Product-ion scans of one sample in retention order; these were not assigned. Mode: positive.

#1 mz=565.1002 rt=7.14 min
(85.0284,83)
(105.0172,53)
(109.0291,75)
(127.0395,131)
(145.0489,64)
(159.0279,64)
(231.0499,45)
(317.0652,999)
(318.0695,136)

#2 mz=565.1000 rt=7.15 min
(85.0277,63)
(109.0292,75)
(127.0382,117)
(145.0490,83)
(159.0280,74)
(191.0710,47)
(317.0662,999)
(318.0667,138)

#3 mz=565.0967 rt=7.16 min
(85.0297,55)
(97.0269,41)
(105.0182,43)
(109.0281,62)
(127.0391,156)
(145.0489,67)
(159.0284,63)
(191.0706,67)
(317.0654,999)
(318.0685,152)

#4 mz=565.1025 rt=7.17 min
(85.0285,68)
(105.0172,42)
(109.0286,105)
(127.0392,165)
(145.0529,50)
(159.0283,78)
(191.0695,172)
(231.0481,47)
(317.0655,999)
(318.0673,213)

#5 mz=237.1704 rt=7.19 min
(81.0701,184)
(85.0641,349)
(91.0522,208)
(95.0844,171)
(105.0715,385)
(107.0854,230)
(119.0849,245)
(121.1010,144)
(131.0866,187)
(133.0993,256)
(145.1012,322)
(159.1167,999)
(161.1296,205)
(201.1623,155)

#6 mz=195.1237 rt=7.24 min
(71.0499,247)
(81.0710,282)
(83.0492,356)
(91.0539,313)
(93.0695,999)
(95.0856,248)
(107.0855,444)
(109.0638,308)
(119.0848,413)
(121.0664,332)
(135.1170,293)
(137.0957,783)
(159.1183,286)
(177.1255,283)

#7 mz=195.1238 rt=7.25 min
(67.0535,235)
(81.0691,333)
(83.0491,369)
(91.0549,416)
(93.0695,748)
(95.0847,350)
(107.0869,224)
(109.0639,451)
(109.0996,212)
(119.0853,537)
(121.0649,269)
(135.1167,334)
(137.0969,999)
(159.1129,223)

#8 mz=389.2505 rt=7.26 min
(135.1189,42)
(177.1270,110)
(195.1380,999)
(196.1407,151)

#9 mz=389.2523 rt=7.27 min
(177.1273,140)
(195.1375,999)
(196.1414,166)

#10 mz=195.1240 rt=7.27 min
(67.0537,223)
(79.0545,182)
(81.0694,257)
(83.0485,356)
(91.0537,428)
(93.0704,606)
(95.0851,276)
(97.0646,200)
(107.0864,317)
(109.0680,279)
(119.0851,501)
(121.0647,308)
(135.1193,291)
(137.0957,999)

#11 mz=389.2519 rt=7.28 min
(177.1250,124)
(195.1370,999)
(196.1405,147)

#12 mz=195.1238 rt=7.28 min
(79.0541,175)
(81.0692,260)
(83.0487,261)
(85.0629,177)
(91.0541,385)
(93.0697,516)
(95.0856,295)
(107.0860,355)
(109.0645,267)
(109.1009,170)
(119.0860,370)
(121.0654,223)
(135.1164,303)
(137.0955,999)

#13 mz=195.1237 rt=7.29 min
(67.0544,228)
(81.0704,188)
(83.0488,310)
(91.0544,319)
(93.0694,633)
(95.0855,346)
(107.0859,308)
(109.0652,287)
(109.1006,153)
(119.0851,400)
(121.0651,295)
(135.1166,234)
(137.0958,999)
(177.1267,155)

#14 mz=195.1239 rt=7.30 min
(67.0533,230)
(79.0532,168)
(81.0693,210)
(83.0481,300)
(91.0541,367)
(93.0704,611)
(95.0850,370)
(107.0847,385)
(109.0648,369)
(109.0997,186)
(119.0846,429)
(121.0636,244)
(135.1158,252)
(137.0959,999)

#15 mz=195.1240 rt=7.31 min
(67.0536,181)
(79.0539,187)
(81.0704,246)
(83.0490,313)
(91.0540,435)
(93.0699,639)
(95.0853,344)
(107.0850,384)
(109.0647,324)
(109.1002,160)
(119.0848,455)
(121.0654,212)
(135.1164,282)
(137.0955,999)

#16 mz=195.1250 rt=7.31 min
(67.0551,226)
(79.0543,198)
(81.0691,203)
(83.0489,212)
(91.0541,366)
(93.0695,611)
(95.0859,269)
(107.0848,341)
(109.0644,330)
(109.1007,226)
(119.0854,442)
(121.0647,278)
(135.1170,342)
(137.0964,999)

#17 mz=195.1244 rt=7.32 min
(67.0543,245)
(79.0546,206)
(81.0704,278)
(83.0493,259)
(91.0540,563)
(93.0694,670)
(95.0859,379)
(107.0847,386)
(109.0661,324)
(109.0992,236)
(119.0847,476)
(121.0641,354)
(135.1167,305)
(137.0958,999)

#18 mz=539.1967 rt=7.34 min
(123.0808,107)
(133.0642,133)
(134.0610,46)
(151.0722,136)
(189.1530,45)
(191.0709,999)
(192.0757,116)
(230.8342,42)
(321.1506,44)
(335.1365,59)
(353.1209,191)
(354.1357,62)

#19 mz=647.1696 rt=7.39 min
(107.0478,238)
(109.1019,135)
(125.0529,55)
(127.0405,52)
(137.0973,133)
(145.0516,61)
(147.0813,135)
(165.0886,302)
(166.0952,62)
(269.1079,242)
(303.0494,999)
(304.0493,111)
(309.1294,94)
(319.0326,53)

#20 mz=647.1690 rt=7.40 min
(107.0501,268)
(109.1005,134)
(125.0573,173)
(127.0384,92)
(147.0800,119)
(165.0927,284)
(269.1075,246)
(299.1441,77)
(303.0511,999)
(304.0518,274)
(309.1320,84)
(327.1445,73)
(327.1863,84)
(629.1746,76)

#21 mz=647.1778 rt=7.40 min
(107.0493,196)
(109.1013,95)
(125.0574,84)
(137.0999,94)
(147.0790,184)
(165.0873,251)
(166.0894,63)
(251.0912,84)
(269.1032,352)
(281.2335,67)
(299.1491,75)
(303.0485,999)
(304.0499,131)
(629.1974,67)

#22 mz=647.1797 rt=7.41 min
(79.0537,95)
(107.0497,307)
(109.1025,174)
(127.0350,56)
(137.0975,104)
(165.0887,268)
(251.0817,71)
(269.0999,138)
(303.0484,999)
(304.0565,279)
(305.0420,114)
(309.1287,128)
(375.1104,57)
(478.9541,60)

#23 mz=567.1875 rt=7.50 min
(177.0620,40)
(179.0696,77)
(191.0699,999)
(192.0741,203)
(197.0784,52)
(335.1130,98)
(353.1269,117)
(354.1224,48)

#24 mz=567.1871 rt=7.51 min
(179.0696,48)
(191.0694,999)
(192.0733,115)
(335.1125,41)
(353.1218,125)
(354.1367,49)

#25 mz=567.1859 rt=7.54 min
(179.0700,63)
(191.0701,999)
(192.0751,110)
(335.1112,47)
(353.1256,150)

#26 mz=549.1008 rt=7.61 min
(153.0194,68)
(191.0682,171)
(301.0710,999)
(302.0758,225)
(303.0858,403)
(304.0897,81)
(369.1284,47)
(463.1087,48)
(479.2769,49)

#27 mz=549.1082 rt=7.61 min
(85.0287,53)
(153.0180,91)
(191.0667,137)
(253.1432,45)
(301.0703,999)
(302.0735,210)
(303.0854,396)
(304.0921,53)
(353.2198,52)
(549.1143,59)

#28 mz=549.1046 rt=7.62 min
(191.0693,56)
(301.0683,999)
(301.1942,49)
(302.0735,208)
(303.0865,270)
(463.1223,46)

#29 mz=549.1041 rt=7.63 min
(111.8951,41)
(191.0688,134)
(301.0696,999)
(302.0735,262)
(303.0862,163)
(304.0869,48)

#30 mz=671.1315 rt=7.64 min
(109.1190,66)
(177.0534,112)
(207.0660,999)
(208.0728,121)
(303.0463,150)
(304.0651,47)
(339.1014,74)
(369.1189,192)

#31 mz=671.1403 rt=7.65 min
(175.0383,46)
(177.0517,124)
(207.0642,999)
(208.0666,143)
(303.0529,128)
(339.1045,64)
(351.1106,46)
(369.1134,209)

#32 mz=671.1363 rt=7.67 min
(175.0432,52)
(177.0544,125)
(207.0651,999)
(208.0692,114)
(303.0487,84)
(339.1094,106)
(351.1139,58)
(369.1122,125)

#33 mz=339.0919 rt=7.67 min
(97.0282,57)
(117.0350,49)
(145.0285,227)
(177.0544,999)
(178.0620,139)

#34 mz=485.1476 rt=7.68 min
(71.0504,163)
(85.0289,387)
(129.0548,172)
(145.0321,40)
(147.0638,58)
(177.0543,999)
(178.0623,48)
(339.1009,128)

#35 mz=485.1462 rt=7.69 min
(71.0491,307)
(85.0282,207)
(86.0255,49)
(127.0422,50)
(129.0546,161)
(145.0294,45)
(147.0626,124)
(177.0552,999)
(178.0584,60)
(195.0663,64)
(287.0865,42)
(339.1033,130)

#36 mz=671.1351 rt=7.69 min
(147.0749,44)
(175.0358,88)
(177.0544,283)
(207.0656,999)
(208.0723,105)
(303.0518,137)
(304.0591,76)
(339.1121,214)
(340.1144,85)
(351.1178,56)
(369.1191,150)
(370.1331,45)

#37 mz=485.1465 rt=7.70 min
(71.0487,190)
(85.0274,364)
(127.0373,113)
(129.0548,175)
(147.0617,91)
(177.0544,999)
(178.0547,90)
(179.0653,71)
(191.0716,84)
(339.1062,126)

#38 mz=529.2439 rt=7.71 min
(81.0682,170)
(121.1036,76)
(149.0955,999)
(150.0983,61)
(165.0897,146)
(167.1071,788)
(168.1056,92)
(191.0732,254)
(293.1372,113)
(311.1481,743)
(312.1526,48)
(329.1605,557)
(330.1585,70)
(331.1807,54)

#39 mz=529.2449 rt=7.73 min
(81.0695,215)
(121.0989,143)
(139.1115,58)
(149.0960,989)
(150.0990,126)
(165.0921,200)
(167.1072,999)
(168.1127,91)
(191.0688,244)
(293.1405,138)
(311.1467,684)
(312.1499,131)
(329.1615,520)
(330.1674,91)

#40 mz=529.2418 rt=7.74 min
(81.0704,201)
(121.1033,109)
(145.0489,70)
(149.0971,999)
(150.1010,139)
(165.0896,243)
(167.1067,891)
(168.1085,61)
(191.0693,252)
(293.1407,155)
(311.1487,722)
(312.1562,117)
(329.1590,661)
(330.1580,122)

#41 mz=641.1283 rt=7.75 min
(177.0542,999)
(178.0576,89)
(303.0523,149)
(321.0985,63)
(339.1113,105)

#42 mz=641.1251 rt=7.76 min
(177.0547,999)
(178.0568,112)
(303.0517,126)
(321.0991,68)
(339.1053,113)

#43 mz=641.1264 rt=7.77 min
(177.0546,999)
(178.0579,121)
(303.0471,124)
(321.0960,69)
(339.1056,137)

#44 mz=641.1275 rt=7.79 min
(177.0539,999)
(178.0593,124)
(303.0481,129)
(321.0993,59)
(339.1059,110)

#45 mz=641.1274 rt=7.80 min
(145.0295,63)
(177.0546,999)
(178.0579,84)
(303.0519,129)
(321.1019,93)
(339.1067,107)

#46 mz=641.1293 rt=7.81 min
(145.0283,48)
(177.0549,999)
(178.0584,142)
(303.0505,144)
(321.0943,65)
(339.1059,135)

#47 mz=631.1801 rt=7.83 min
(81.0698,311)
(121.1026,96)
(139.1097,62)
(149.0960,853)
(150.1007,148)
(167.1055,892)
(168.1149,61)
(293.1408,156)
(303.0482,999)
(304.0515,165)
(305.0469,45)
(311.1455,343)
(312.1575,52)
(329.1584,356)

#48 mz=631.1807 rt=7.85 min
(81.0697,300)
(121.1015,87)
(139.1108,93)
(149.0958,999)
(150.0989,103)
(167.1063,739)
(168.1114,72)
(293.1379,206)
(303.0490,960)
(304.0556,159)
(311.1491,287)
(312.1562,54)
(329.1594,294)
(330.1619,49)

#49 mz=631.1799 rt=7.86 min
(81.0701,318)
(121.1010,91)
(127.0402,46)
(149.0961,999)
(150.0996,92)
(167.1058,800)
(168.1100,82)
(293.1385,178)
(294.1390,48)
(303.0491,954)
(304.0524,156)
(311.1473,267)
(329.1571,320)
(330.1628,63)

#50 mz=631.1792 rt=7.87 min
(81.0693,307)
(121.1008,125)
(139.1122,48)
(149.0963,999)
(150.0991,99)
(167.1066,751)
(168.1109,90)
(293.1382,192)
(303.0503,970)
(304.0525,159)
(311.1480,291)
(312.1520,65)
(329.1568,309)
(330.1635,52)

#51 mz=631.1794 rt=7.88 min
(81.0698,344)
(121.1020,122)
(139.1136,42)
(149.0958,969)
(150.1009,90)
(167.1061,774)
(168.1093,64)
(293.1368,168)
(303.0490,999)
(304.0529,128)
(311.1477,295)
(312.1541,43)
(329.1592,315)
(330.1609,60)

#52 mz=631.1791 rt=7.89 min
(81.0695,274)
(121.1008,100)
(139.1096,53)
(149.0955,999)
(150.1000,115)
(167.1060,703)
(168.1080,87)
(293.1384,165)
(303.0485,927)
(304.0521,144)
(311.1478,255)
(329.1590,293)
(330.1623,57)

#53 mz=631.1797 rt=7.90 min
(81.0700,325)
(121.1017,102)
(139.1133,56)
(149.0959,999)
(150.1003,119)
(167.1064,769)
(168.1091,90)
(293.1376,215)
(303.0498,880)
(304.0537,159)
(311.1488,292)
(312.1549,48)
(329.1590,328)
(330.1599,73)

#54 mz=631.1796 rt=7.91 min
(81.0699,232)
(121.1009,100)
(139.1111,67)
(149.0953,999)
(150.0989,95)
(167.1062,643)
(168.1116,65)
(293.1371,161)
(303.0498,884)
(304.0520,138)
(311.1475,252)
(312.1503,45)
(329.1596,279)
(330.1577,62)

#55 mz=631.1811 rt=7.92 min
(81.0695,297)
(121.1006,92)
(139.1103,55)
(149.0956,999)
(150.0986,122)
(167.1064,766)
(168.1089,72)
(293.1382,211)
(303.0490,936)
(304.0518,141)
(311.1489,280)
(312.1497,45)
(329.1582,335)
(330.1614,70)

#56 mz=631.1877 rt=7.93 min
(81.0692,291)
(121.1004,150)
(139.1139,46)
(149.0959,999)
(150.1001,76)
(167.1067,788)
(168.1106,79)
(293.1383,198)
(303.0495,930)
(304.0540,163)
(311.1489,332)
(312.1467,66)
(329.1603,311)
(330.1593,62)

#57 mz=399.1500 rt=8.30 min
(85.0284,117)
(93.0688,78)
(99.0347,46)
(113.0256,134)
(121.1021,59)
(131.0423,49)
(149.0968,999)
(150.0979,103)
(151.1049,48)
(159.0260,52)
(167.1035,70)
(223.1368,101)

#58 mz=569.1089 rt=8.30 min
(85.0298,72)
(97.0282,79)
(105.0339,739)
(123.0426,121)
(127.0382,146)
(145.0505,83)
(149.0954,78)
(224.1312,74)
(249.0746,331)
(250.0802,112)
(267.0887,88)
(303.0487,999)
(304.0611,281)
(305.0537,94)

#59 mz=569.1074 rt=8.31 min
(81.0335,65)
(97.0301,59)
(105.0331,643)
(106.0373,61)
(109.0284,45)
(127.0398,162)
(145.0474,83)
(149.0928,50)
(150.1002,47)
(249.0779,350)
(250.0788,57)
(267.0833,69)
(303.0486,999)
(304.0598,178)

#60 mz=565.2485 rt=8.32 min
(93.0690,41)
(149.0957,999)
(150.0982,170)
(223.1326,595)
(224.1360,126)
(325.1292,329)
(326.1294,61)
(371.2228,91)
(399.1652,174)

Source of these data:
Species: Eremophila delisseri
MS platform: micrOTOF-Q II
Study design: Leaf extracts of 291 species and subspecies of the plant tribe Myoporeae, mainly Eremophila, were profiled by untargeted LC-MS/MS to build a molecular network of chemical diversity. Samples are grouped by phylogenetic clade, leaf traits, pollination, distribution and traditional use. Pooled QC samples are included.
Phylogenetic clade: h3
Setting: eremean
Material: leaf extract
Study: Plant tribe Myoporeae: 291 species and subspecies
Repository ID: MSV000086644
